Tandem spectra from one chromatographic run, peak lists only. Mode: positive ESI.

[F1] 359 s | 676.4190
470.290   100
676.419   81
471.292   23
472.300   6
673.542   5

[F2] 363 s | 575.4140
575.414   100
334.242   12
352.252   5
395.367   3
572.035   3
573.432   3
123.119   3
121.100   2
413.383   2

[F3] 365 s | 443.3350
443.334   100
165.093   11
374.107   3
109.101   2
106.130   2
375.150   2

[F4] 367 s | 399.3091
399.308   100
115.962   10
117.958   5
133.973   5
113.965   4
174.987   3
335.168   3
131.972   3
374.101   2
116.973   2
147.117   2
309.982   2
283.264   2
184.886   2

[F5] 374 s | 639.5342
357.279   100
358.283   29
109.102   11
149.129   9
161.132   9
147.117   8
81.073   7
247.169   7
359.292   7
275.198   7
221.155   7
135.118   6
261.185   6
121.100   5
235.173   5
207.136   5
163.149   5
339.264   5
244.219   4
133.100   4
189.162   4
639.527   4

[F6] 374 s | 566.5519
548.542   100
284.293   60
564.479   36
549.547   26
266.285   25
548.378   22
285.300   18
530.529   13
485.360   11
549.370   9
563.447   7
262.257   7
467.346   7
81.069   7
107.087   6
486.366   6
254.289   5
109.103   5
165.092   5

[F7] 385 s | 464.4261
464.425   100
165.091   11
462.407   6
183.043   4
281.049   3
155.010   3
339.283   2
461.315   2
161.129   2

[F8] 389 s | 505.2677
136.052   100
502.379   30
138.049   20
124.114   16
137.056   11
503.380   8
218.134   7
123.116   6
503.440   5
195.002   5
136.116   4

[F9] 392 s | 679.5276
679.526   100
677.477   56
184.073   30
676.570   5
677.565   5
677.399   4
349.212   3
538.515   3
357.276   3

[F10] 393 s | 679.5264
679.524   100
184.072   26
677.478   11
357.284   4
677.568   4
255.210   4
676.576   4
163.150   3
539.516   3

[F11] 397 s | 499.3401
499.338   100
497.243   56
441.185   22
313.276   16
497.395   14
140.068   13
497.441   9
109.103   7
112.087   6
326.267   6
98.985   5
454.449   5

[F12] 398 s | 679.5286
679.527   100
184.073   20
676.553   4
397.268   4
379.276   4
677.481   3
677.561   3
216.182   2
269.102   2
397.311   2
191.146   2

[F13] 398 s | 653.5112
653.512   100
357.280   65
358.288   11
247.168   9
147.118   7
207.138   6
149.132   6
133.100   6
650.543   5
135.117   5
206.014   5
161.133   5
651.488   5
217.193   5
195.138   4
175.145   4
159.111   4
397.276   4
311.270   4
227.178   4
201.160   3
249.182   3

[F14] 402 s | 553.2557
553.255   100
550.631   18
264.270   9
551.634   9
250.253   8
419.181   4
550.469   3
278.283   3
282.276   3
238.251   2
279.294   2
551.447   2
251.255   2
254.250   1

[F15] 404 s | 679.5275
679.529   100
184.074   15
676.552   7
357.280   5
677.553   4
677.489   4
397.267   3
109.102   3
255.211   2
343.150   2

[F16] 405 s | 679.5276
679.529   100
184.072   19
341.268   5
676.559   5
357.277   5
677.562   5
677.516   4
339.251   4
343.149   3
358.280   3
365.134   3
275.197   2
149.130   2

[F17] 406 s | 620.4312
540.006   100
477.989   39
558.016   34
393.971   23
455.987   22
475.994   21
413.977   14
415.973   13
541.007   11
414.299   11
331.954   10
351.959   9
339.270   6
289.943   6
201.164   5
478.987   5
457.984   5
269.938   5
353.953   5
290.926   4
287.949   4

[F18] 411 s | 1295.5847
637.306   100
659.287   73
638.310   35
660.291   27
581.243   25
357.280   22
582.247   9
639.313   8
358.284   7
655.514   5
653.509   5
661.298   5
359.294   5
654.512   4

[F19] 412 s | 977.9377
659.286   100
357.279   45
358.281   24
669.473   23
660.288   17
653.512   17
679.528   16
637.311   12
675.506   11
654.507   11
638.609   8
661.292   7
687.486   7
413.207   7
656.620   6
670.482   6
341.161   6
340.266   6
593.338   5
581.236   5

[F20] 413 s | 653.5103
653.512   100
357.279   82
339.281   13
358.281   11
215.179   8
147.117   7
247.167   7
207.138   7
163.150   6
135.116   6
651.496   5
651.546   5
119.090   5
637.305   5
340.291   4
261.184   4
581.242   4
283.264   4
275.201   4
149.133   4
195.138   4
265.251   4

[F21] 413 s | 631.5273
631.526   100
357.280   27
321.240   22
629.510   20
358.284   11
322.244   10
133.102   7
393.083   7
349.270   6
347.257   6
323.254   6
221.154   6
629.339   5
215.181   5
628.508   5
629.569   5
341.310   5
337.029   5
147.117   4
248.169   4
244.217   4
149.133   4

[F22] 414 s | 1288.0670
357.279   100
358.283   26
653.512   10
339.268   10
654.512   6
375.290   6
359.285   4

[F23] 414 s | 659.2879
357.279   100
659.287   37
358.282   29
339.269   10
247.170   10
221.152   8
275.200   8
149.133   7
163.148   7
135.117   7
261.186   6
657.540   6
147.116   6
311.271   5
161.134   5
235.171   5
215.182   5
201.163   5
265.250   4
321.262   4
243.210   4
109.101   4

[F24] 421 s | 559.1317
559.131   100
357.071   4
225.057   3
165.093   3
223.063   3
299.058   2
556.465   2
356.076   2
358.063   2
358.091   1
279.289   1
411.336   1
277.218   1

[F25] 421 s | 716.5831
414.300   100
339.269   29
357.282   29
415.304   24
340.272   16
675.497   15
215.181   13
321.255   12
158.081   11
184.074   10
358.282   9
229.158   9
413.194   8
147.118   8
135.117   8
161.132   7
322.262   7
431.206   6
415.201   6
669.481   5
252.161   5
304.194   5

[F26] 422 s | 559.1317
559.130   100
357.066   4
165.093   3
223.063   3
556.469   3
277.208   2
121.101   2
557.461   2
225.059   2

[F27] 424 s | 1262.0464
357.279   100
358.283   26
339.269   11
375.288   6

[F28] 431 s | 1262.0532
357.279   100
358.283   28
339.268   10
375.290   5

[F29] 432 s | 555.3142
264.269   100
555.311   86
250.252   45
341.306   37
282.278   25
265.272   19
252.270   16
278.287   16
215.016   11
251.257   10
553.466   9
534.522   9
355.070   9
552.631   9
109.101   9
266.281   8
551.628   7
238.254   7
135.117   7
553.308   7
165.092   7
239.261   6

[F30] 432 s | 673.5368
673.538   100
357.276   16
671.515   15
671.356   7
670.515   5
341.301   5
383.332   5
201.164   4
321.255   4
670.620   3
339.267   3
177.127   3
165.093   3
363.251   3
358.278   3
517.265   3
429.374   3
652.541   2
